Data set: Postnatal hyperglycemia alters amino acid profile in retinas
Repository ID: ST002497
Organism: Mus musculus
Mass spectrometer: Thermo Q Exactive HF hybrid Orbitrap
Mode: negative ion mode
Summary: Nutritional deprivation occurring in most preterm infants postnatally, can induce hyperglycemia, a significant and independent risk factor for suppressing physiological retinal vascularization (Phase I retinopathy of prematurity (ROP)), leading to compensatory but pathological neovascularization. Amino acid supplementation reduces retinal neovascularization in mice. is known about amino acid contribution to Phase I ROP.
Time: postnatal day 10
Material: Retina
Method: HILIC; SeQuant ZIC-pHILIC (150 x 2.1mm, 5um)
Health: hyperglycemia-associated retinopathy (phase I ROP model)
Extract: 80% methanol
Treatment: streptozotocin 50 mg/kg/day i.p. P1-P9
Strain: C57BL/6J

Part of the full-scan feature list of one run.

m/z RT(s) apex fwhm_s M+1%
548.2186 155 5.9e4 16 32
301.2170 155 5.2e4 16 -
121.0283 155 4.3e4 38 -
125.8991 155 3.8e4 30 -
436.2450 155 3.2e4 14 -
343.2276 155 2.0e4 11 -
373.0451 155 2.0e4 20 -
277.2170 157 4.9e4 14 -
297.2433 157 4.6e4 14 -
291.1599 157 2.7e4 15 -
319.1911 157 2.2e4 16 -
319.2275 157 1.8e4 13 -
281.1214 158 5.3e4 13 -
155.0352 158 4.3e4 16 -
249.1526 158 3.6e4 11 -
147.0301 158 2.7e4 54 -
213.0774 158 2.2e4 44 -
234.0991 158 2.0e4 51 -
249.0889 158 1.6e4 31 -
295.2275 160 1.3e5 16 17
225.1854 160 1.3e5 15 15
249.1855 160 8.5e4 13 -
277.1442 160 7.8e4 13 -
239.1284 160 5.7e4 13 -
251.2012 160 4.3e4 14 -
247.1698 160 3.9e4 13 -
345.2433 160 3.7e4 14 -
241.2167 160 3.1e4 14 -
449.1499 160 3.0e4 13 -
107.0155 160 2.7e4 42 -
213.1853 161 6.3e4 13 -
220.1461 161 5.7e4 14 -
263.1333 161 5.3e4 13 -
319.1547 161 5.1e4 13 -
295.1548 161 5.0e4 13 -
269.2119 161 4.1e4 16 -
233.1541 161 3.8e4 21 -
239.1646 161 3.6e4 9 -
293.2119 161 3.5e4 15 -
209.1539 161 2.7e4 14 -
293.2664 161 2.2e4 11 -
268.0950 161 1.7e4 21 -
97.0283 161 1.6e4 11 -
299.2588 161 1.6e4 9 -
267.1964 161 1.6e4 9 -
385.1656 163 1.5e5 17 22
265.1079 163 1.3e5 17 14
197.1538 163 1.3e5 11 13
241.1440 163 4.4e4 15 -
237.1491 163 2.8e4 13 -
244.1372 163 2.7e4 13 -
207.1384 163 2.6e4 10 -
279.1962 163 2.1e4 11 -
223.1334 163 1.7e4 19 -
423.2209 163 1.7e4 9 -
263.0745 163 1.7e4 6 -
249.1491 164 4.9e4 11 -
315.2538 164 4.3e4 15 -
307.1548 164 3.5e4 16 -
271.2277 164 3.5e4 13 -
321.1704 164 3.1e4 13 -
241.1804 164 3.1e4 16 -
205.1590 164 2.0e4 14 -
336.1272 164 2.0e4 13 -
195.1382 164 1.9e4 10 -
215.9699 166 7.8e4 12 -
213.1424 166 4.6e4 15 -
215.1645 166 3.9e4 19 -
183.1381 166 2.6e4 18 -
217.9668 166 2.2e4 8 -
211.1333 166 2.2e4 18 -
296.1323 166 1.6e4 13 -
106.0592 168 7.5e4 20 -
299.0261 168 3.1e4 19 -
568.2685 168 2.5e4 19 -
325.1656 168 1.8e4 11 -
169.1224 170 6.2e4 11 -
298.1446 170 5.4e4 18 -
213.1488 170 4.3e4 16 -
291.1237 170 2.6e4 8 -
243.1961 170 2.2e4 16 -
328.0911 170 2.1e4 18 -
619.2895 170 2.0e4 19 -
524.2990 170 1.8e4 21 -
230.9962 171 1.3e5 11 -
524.2784 171 1.2e5 18 29
329.1902 171 9.5e4 11 20
227.0708 171 8.9e4 8 -
187.1330 171 7.2e4 13 -
480.3097 171 6.8e4 20 34
500.2786 171 5.2e4 19 -
253.1442 171 4.2e4 21 -
270.1166 171 3.3e4 11 -
257.9671 171 2.9e4 15 -
196.0243 171 2.3e4 11 -
153.0910 171 2.3e4 11 -
229.1438 171 1.9e4 15 -
337.0572 171 1.9e4 12 -
351.2173 171 1.6e4 9 -
157.1580 171 1.6e4 9 -
